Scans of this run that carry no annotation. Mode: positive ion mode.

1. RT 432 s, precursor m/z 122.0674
strong (>30%): 105.0425
medium (5-30%): 103.0295 106.0458 122.0685

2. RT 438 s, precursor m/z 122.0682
strong (>30%): 105.0434 122.0661
medium (5-30%): 79.0300 103.0285 105.0203 106.0458
weak (<5%): 95.0249

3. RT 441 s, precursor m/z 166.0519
strong (>30%): 120.0533
medium (5-30%): 103.0302 121.0544 149.0266 166.0506
weak (<5%): 104.0308 131.0184

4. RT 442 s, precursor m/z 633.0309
strong (>30%): 633.0326
medium (5-30%): 299.0102
weak (<5%): 190.9628 223.0213 224.9954 226.9949 268.9410 283.9788 286.9507 297.0269 298.0313 300.0043 301.0063 355.0074 356.0043 357.0002 372.0457 373.0389 374.0558 429.0224 431.0221 537.3845

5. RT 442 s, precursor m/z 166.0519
strong (>30%): 120.0528
medium (5-30%): 93.0255 93.0470 103.0286 166.0536
weak (<5%): 91.0315 121.0471 121.0714 124.0552 139.0929 142.9154 149.0237 152.9208

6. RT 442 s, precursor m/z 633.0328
strong (>30%): 633.0326
weak (<5%): 114.0766 167.0228 193.0311 209.9687 223.0196 224.0249 225.0045 226.0042 227.0011 267.9485 286.9498 299.0005 357.0063 360.9579 367.9367 373.0327 429.9894 431.0052 432.0018 467.0613 631.3218

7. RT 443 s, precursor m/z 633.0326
strong (>30%): 633.0309
medium (5-30%): 147.0199 168.0057 200.8947 222.1177 225.0151 228.9613 285.1889 286.9653 297.0201 299.9994 300.9995 301.0242 323.0130 355.0087 356.9807 357.0034 360.9853 372.0275 429.0822 505.9438 590.7516

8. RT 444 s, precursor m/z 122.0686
strong (>30%): 105.0443
medium (5-30%): 106.0478 122.0687

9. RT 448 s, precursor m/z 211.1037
strong (>30%): 211.1056
medium (5-30%): 86.0744 98.0350 152.0488 195.0724
weak (<5%): 83.0583 110.0490 138.0071 150.0209 153.0229 154.0435 166.0922 182.0935

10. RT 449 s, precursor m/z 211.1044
strong (>30%): 211.1044
medium (5-30%): 86.0743 98.0352 141.1189 154.0422 167.1053 183.1149 194.1213
weak (<5%): 118.0239

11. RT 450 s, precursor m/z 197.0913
strong (>30%): 197.0907
medium (5-30%): 100.0504 120.0533 125.0855 126.9467 141.1031 168.0378 169.0998

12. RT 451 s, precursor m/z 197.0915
strong (>30%): 197.0912
medium (5-30%): 86.0722 95.0585 98.0324 120.0523 129.0911 138.0067 141.1009 154.0372 154.0645 167.0409 169.1045

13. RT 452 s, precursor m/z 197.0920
strong (>30%): 197.0903
medium (5-30%): 84.0570 86.0684 120.0549 149.9326 154.0407 179.0961
weak (<5%): 131.9000 180.9324

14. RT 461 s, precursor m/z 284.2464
strong (>30%): 284.2458
medium (5-30%): 84.0610 116.0440
weak (<5%): 86.0808 95.0647 97.0805 120.0561 126.0302 143.0914 145.0734 171.0831 184.8568 189.9545 191.9516 210.8527 219.0097 237.0314 259.8509 263.8532 267.1108 269.0548 281.7378

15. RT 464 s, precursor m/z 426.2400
strong (>30%): 84.0614 299.2073 301.0659
medium (5-30%): 81.0460 83.0649 85.0813 95.0623 97.0791 109.0800 109.9924 127.0866 129.0743 130.0805 137.1064 139.0808 220.0733 271.1825 284.0409 285.1927 327.2308 339.2318 358.0835

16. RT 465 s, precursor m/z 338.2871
strong (>30%): 321.2661 338.2870
medium (5-30%): 93.0480 97.0779 110.0437 111.0553 114.0627 123.0892 128.0801 135.0869 149.1050 171.1351 184.1221 193.1609 198.1459 210.1546 212.1644 225.1835 227.1769 240.1909 303.2534 322.2652

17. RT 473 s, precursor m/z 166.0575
strong (>30%): 120.0590
medium (5-30%): 103.0283 118.0398 122.0471 131.0228 149.0361 166.0576

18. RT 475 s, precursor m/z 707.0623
strong (>30%): 707.0621
medium (5-30%): 226.0048 355.0152 357.0168 373.0391
weak (<5%): 224.0285 268.7882 286.9711 297.0416 299.0205 300.0206 301.0160 302.9795 358.9759 359.9811 371.0430 372.0449 380.7127 430.0306 431.0250 445.0584 703.3430

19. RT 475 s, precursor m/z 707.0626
strong (>30%): 707.0614
weak (<5%): 225.0024 225.0287 227.0060 264.9818 266.9566 268.9290 298.0323 299.0164 300.0249 301.0110 355.0173 356.0153 357.0152 361.9734 371.0540 372.0509 373.0458 374.0407 430.0222 445.0458 447.0425

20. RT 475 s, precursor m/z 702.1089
strong (>30%): 223.0289 225.0049 282.9843 284.9617 299.0181 355.0204 358.9762 371.0476 429.0253
medium (5-30%): 226.0100 266.9574 268.9370 281.0089 297.0370 300.0189 301.0222 356.0138 357.0118 372.0541 373.0407 445.0605 446.0484

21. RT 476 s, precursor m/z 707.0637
strong (>30%): 707.0619
weak (<5%): 149.0227 190.9721 223.0293 225.0368 284.9633 286.9647 297.0433 299.0194 356.0137 357.0163 358.9720 371.0470 372.0549 373.0447 374.0447 430.0283 431.0259 445.0555 446.0525 447.0502 579.4497

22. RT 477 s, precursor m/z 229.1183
strong (>30%): 229.1199
medium (5-30%): 86.0752 125.0446 129.0062 183.1208 184.8597
weak (<5%): 118.0628

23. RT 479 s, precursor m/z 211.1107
strong (>30%): 211.1107
medium (5-30%): 86.0872 98.0364 123.0690 138.0516 146.0634 154.0430 183.1158 195.0634

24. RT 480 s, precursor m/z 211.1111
strong (>30%): 211.1124
medium (5-30%): 86.0781 110.0393 138.0968 183.0603 183.1167
weak (<5%): 98.0410

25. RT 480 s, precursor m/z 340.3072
strong (>30%): 340.3080
medium (5-30%): 88.0552 90.9593 97.0529 103.9618 113.0771 137.1070 143.9522 149.1055 156.0515 163.1182 163.8820 198.8471 226.1922 262.8944 282.2439 292.0697 316.8483 338.2946
weak (<5%): 321.2599 338.1402

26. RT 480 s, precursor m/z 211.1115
strong (>30%): 211.1112
medium (5-30%): 136.0922 138.1009 155.1278 183.1161 185.1390

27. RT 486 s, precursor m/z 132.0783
strong (>30%): 86.0776
medium (5-30%): 96.9908 102.9026 109.0013 114.0663 119.9446 132.0751

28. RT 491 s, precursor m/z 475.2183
strong (>30%): 475.2178
medium (5-30%): 82.9282 120.0766 130.0898 134.9572 181.0804 253.0107 309.0653 356.9974 361.2607 365.1243 421.1793 422.1915 433.0850
weak (<5%): 85.0458 127.0907 176.9590 192.9696 286.7715 364.1425 366.0515 437.1558

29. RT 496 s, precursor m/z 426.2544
strong (>30%): 84.0619 301.0757
medium (5-30%): 81.0541 82.0526 95.0667 116.0482 120.0591 123.0963 129.0800 137.0329 165.0665 199.0467 204.1147 211.1777 235.0416 239.2036 285.2042 302.0680 303.0894 317.1766 327.2516 341.2601

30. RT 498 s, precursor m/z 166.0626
strong (>30%): 120.0612
medium (5-30%): 121.0626 131.0281 166.0635
weak (<5%): 103.0348 149.0363

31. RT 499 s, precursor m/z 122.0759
strong (>30%): 105.0513
medium (5-30%): 79.0362 106.0556 122.0772

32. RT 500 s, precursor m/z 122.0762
strong (>30%): 105.0506
medium (5-30%): 103.0362 106.0534 122.0753

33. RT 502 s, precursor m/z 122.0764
strong (>30%): 105.0510 122.0772
medium (5-30%): 103.0331 106.0529

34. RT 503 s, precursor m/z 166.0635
strong (>30%): 120.0619
medium (5-30%): 107.0353 109.0613 121.0642 124.0658 131.0305 139.1025 149.0407 166.0614
weak (<5%): 119.0537

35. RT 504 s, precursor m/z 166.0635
strong (>30%): 120.0615 166.0635
medium (5-30%): 103.0349 121.0609 124.0659 149.0415
weak (<5%): 102.0812 109.0108 131.0280 142.9440

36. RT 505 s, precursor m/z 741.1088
strong (>30%): 167.0323 299.0276 300.0269 358.9857
medium (5-30%): 91.0400 149.0232 208.9858 225.0179 239.0660 240.0671 266.9676 301.0254 344.9373 345.9366 355.0294 359.9868 360.9807 414.9831 429.0377 430.0454 503.0502 504.0480

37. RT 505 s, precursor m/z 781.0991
strong (>30%): 781.0982
medium (5-30%): 223.0366 297.0478 299.0268 355.0266 359.9843 371.0607 372.0595 373.0605
weak (<5%): 225.0123 226.0178 227.0162 281.0186 284.9708 285.9755 300.0301 301.0268 344.9400 357.0245 445.0708 447.0667 505.0543

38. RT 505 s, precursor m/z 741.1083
strong (>30%): 167.0318 225.0173 239.0684 299.0297 344.9393 358.9871
medium (5-30%): 75.0148 149.0226 227.0111 240.0662 282.9960 284.9913 300.0247 301.0258 326.9300 355.0378 359.9872 414.9877 429.0352 503.0476 504.0541 505.0522

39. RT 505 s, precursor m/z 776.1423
strong (>30%): 223.0367 225.0159 268.9454 284.9730 297.0427 299.0255 300.0320 355.0305 358.9866 371.0575 429.0406 445.0686
medium (5-30%): 167.0316 224.0358 226.0156 226.9911 227.0204 285.9814 356.0284 359.9878 372.0498 505.0490

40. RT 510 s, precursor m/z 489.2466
strong (>30%): 489.2407
medium (5-30%): 90.9636 137.0252 190.8700 245.0850 294.9018 438.6550
weak (<5%): 85.0832 148.9853 166.9953 167.9838 171.1188 211.1191 233.0952 267.0494 341.2776 462.8061 471.2501 487.1446 487.2430

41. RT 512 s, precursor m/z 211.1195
strong (>30%): 211.1200
medium (5-30%): 86.0805 94.0572 137.1022 151.0207 183.1273
weak (<5%): 84.0246 98.0305 154.0524 164.0476 182.0553

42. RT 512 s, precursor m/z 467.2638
strong (>30%): 183.0157 341.2697
medium (5-30%): 89.0456 97.0848 98.9636 104.9354 123.0993 126.9952 154.9911 183.9867 184.0272 184.8741 187.1483 201.0323 300.9698 342.2726 360.1154 398.9370 434.9319 464.3850
weak (<5%): 233.0667 344.3869

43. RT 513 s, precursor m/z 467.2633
strong (>30%): 183.0190 341.2718
medium (5-30%): 85.0855 98.9670 126.9961 141.1048 149.0059 154.9906 285.7590 335.0137 342.2427 342.2722 402.2481 449.2422
weak (<5%): 80.9273 107.0662 116.9783 182.8918 188.0059 206.9908 268.7809 426.9961

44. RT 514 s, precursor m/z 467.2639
strong (>30%): 183.0184 201.0316 341.2719 342.2779
medium (5-30%): 80.9316 98.9676 99.9679 109.0822 126.9985 154.9902
weak (<5%): 120.9499 132.9611 136.0526 138.0334 141.1442 154.0656 155.9992 284.7760 363.9821 384.0691 423.2033 449.2500

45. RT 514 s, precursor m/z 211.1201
strong (>30%): 211.1212
medium (5-30%): 86.0798 121.0818 135.0941 170.1596 183.1329 197.0623
weak (<5%): 114.0757 168.0524 184.1362

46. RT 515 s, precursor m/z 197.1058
strong (>30%): 197.1063
medium (5-30%): 84.0657 98.0377 120.0617 124.0951 141.1237 163.0383 169.1109
weak (<5%): 100.0520

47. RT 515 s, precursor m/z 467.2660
strong (>30%): 183.0184 341.2683
medium (5-30%): 85.0869 98.9680 126.9951 154.9841 201.0295 342.2732 465.2185
weak (<5%): 127.0144 180.8911 200.9398 239.1553 277.1257 302.7849 329.1140 363.0843 449.2831

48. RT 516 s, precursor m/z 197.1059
strong (>30%): 197.1066
medium (5-30%): 100.0568 113.0530 129.0711 141.1136 155.0617

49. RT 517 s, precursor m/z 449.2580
strong (>30%): 183.0202
medium (5-30%): 98.9670 116.0555 148.0450 154.9939 155.9955 174.0002 184.0108 188.9910 230.0260 242.8131 245.0880 281.0448 282.7874 284.1029 293.2500 309.1591 318.0329 341.2703 365.0101 365.1554 371.1832

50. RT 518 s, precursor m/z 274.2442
strong (>30%): 106.0697 230.2189 257.0561

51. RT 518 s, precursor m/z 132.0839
strong (>30%): 86.0809
medium (5-30%): 96.9907 97.9913 105.9964 116.9512 132.0851

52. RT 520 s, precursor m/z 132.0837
strong (>30%): 86.0812 132.0846
medium (5-30%): 116.0496 121.9491

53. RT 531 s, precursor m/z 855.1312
strong (>30%): 356.0421 371.0700 855.1370
medium (5-30%): 223.0418 225.0229 266.9703 268.9606 284.9890 285.9823 299.0357 300.0360 301.0308 355.0379 357.0342 358.0373 358.9886 360.9998 372.0690 373.0678 445.0849 446.0842 448.0834

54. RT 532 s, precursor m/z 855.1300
strong (>30%): 855.1323
medium (5-30%): 225.0246 226.0240 266.9783 283.0047 284.9833 299.0369 301.0316 355.0421 356.0440 357.0405 358.9989 359.9989 371.0703 372.0720 373.0641 374.0710 429.0525 430.0502 445.0845 447.0801 448.0879

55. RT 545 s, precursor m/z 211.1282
strong (>30%): 211.1297
medium (5-30%): 86.0826 95.0740 98.0503 114.0758 119.0478 137.0839 168.1289 183.1240
weak (<5%): 100.0617 123.0668 154.0611 195.0774

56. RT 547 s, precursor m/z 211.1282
strong (>30%): 211.1273
medium (5-30%): 86.0827 87.0816 98.0464 127.0747 168.1357 170.1784
weak (<5%): 135.1066 154.0603 168.0656 183.1279 185.1518

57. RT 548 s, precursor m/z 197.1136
strong (>30%): 197.1134
medium (5-30%): 86.0931 98.0477 100.0695 120.0655 168.0973 169.1112 181.0811

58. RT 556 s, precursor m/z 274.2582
strong (>30%): 274.2604
medium (5-30%): 88.0613 227.9816 251.8905 254.2275
weak (<5%): 257.2570

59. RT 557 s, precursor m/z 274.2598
strong (>30%): 274.2572
medium (5-30%): 106.0741 212.2330 247.1307
weak (<5%): 189.0554

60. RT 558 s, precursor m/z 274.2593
strong (>30%): 274.2603
medium (5-30%): 86.0779 88.0587 177.1026 204.0905 216.0753 257.0922
weak (<5%): 231.1137

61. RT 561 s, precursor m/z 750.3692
strong (>30%): 709.3491 710.3474 711.3442
medium (5-30%): 219.0826 331.1275 473.1289 521.1968 653.2919 693.3104 694.3160 695.3215 696.3245 712.3495 713.3558 750.3632
weak (<5%): 147.1077 251.0647 335.0526 409.2075 449.1013 471.1312 505.1669

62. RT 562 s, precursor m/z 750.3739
strong (>30%): 709.3508 710.3527 711.3474
medium (5-30%): 271.0639 693.3181 695.3177 712.3494
weak (<5%): 147.1108 219.0806 333.0521 487.1640 489.1606 653.2919

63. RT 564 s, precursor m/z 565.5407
strong (>30%): 282.2671 299.2903 310.2990 565.5457
medium (5-30%): 190.8932 194.9933 237.0973 281.2831 283.2690 300.2917 309.3159 311.3015 312.3068 327.3217 563.3302
weak (<5%): 83.0754 116.0553 230.9792 328.3265 547.5319 563.5426

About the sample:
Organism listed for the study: Homo sapiens
MS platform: maXis
Preparation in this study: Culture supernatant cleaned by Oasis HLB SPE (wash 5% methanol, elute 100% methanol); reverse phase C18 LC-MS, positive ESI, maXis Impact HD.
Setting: aerobic
Medium: tryptic soy broth
Method: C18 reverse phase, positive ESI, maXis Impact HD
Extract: SPE, 100% methanol elution
Material: culture supernatant
Strain: Staphylococcus epidermidis NIH05001
Study: HMP cultures full set
Tags: bacteria, cultures, gut
